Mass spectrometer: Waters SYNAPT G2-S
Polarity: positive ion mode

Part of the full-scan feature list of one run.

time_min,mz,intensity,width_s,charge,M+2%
20.05,920.273,6.7e2,5,-,-
20.05,656.210,4.8e2,6,-,-
20.05,293.040,6.2e2,8,-,-
20.05,98.974,5.0e2,13,-,-
20.05,794.682,4.8e2,7,-,-
20.05,238.021,4.0e2,10,-,-
20.06,329.304,5.1e2,7,-,-
20.06,822.727,3.9e2,8,-,-
20.07,810.710,6.1e2,2,1,-
20.08,822.707,6.2e2,8,-,-
20.08,814.747,4.4e2,4,-,-
20.08,237.048,3.9e2,6,-,-
20.10,946.280,5.5e2,3,2,-
20.10,868.280,4.0e2,17,-,-
20.11,668.233,6.8e2,5,1,-
20.11,655.209,4.6e2,9,-,-
20.15,921.282,4.4e2,10,-,-
20.17,111.090,7.5e2,27,-,-
20.18,840.750,4.5e2,15,1,-
20.18,250.071,3.8e2,7,-,-
20.20,263.053,7.3e2,7,-,-
20.21,161.058,5.6e2,3,-,-
20.21,974.273,4.9e2,12,-,-
20.21,367.109,4.7e2,4,-,-
20.21,1107.309,4.3e2,9,-,-
20.23,256.130,4.9e2,17,-,-
20.23,93.000,4.5e2,19,-,-
20.23,411.091,4.0e2,4,-,-
20.24,285.326,5.8e2,2,-,-
20.24,656.211,4.6e2,7,-,-
20.24,136.011,4.1e2,3,-,-
20.24,920.778,5.3e2,8,-,-
20.24,238.103,4.8e2,13,-,-
20.24,444.157,6.0e2,10,-,-
20.24,945.780,4.3e2,3,-,-
20.24,427.060,3.8e2,8,-,-
20.25,281.145,6.3e2,4,-,-
20.25,157.141,5.2e2,25,-,-
20.25,255.026,4.6e2,4,-,-
20.27,473.384,3.9e2,3,-,-
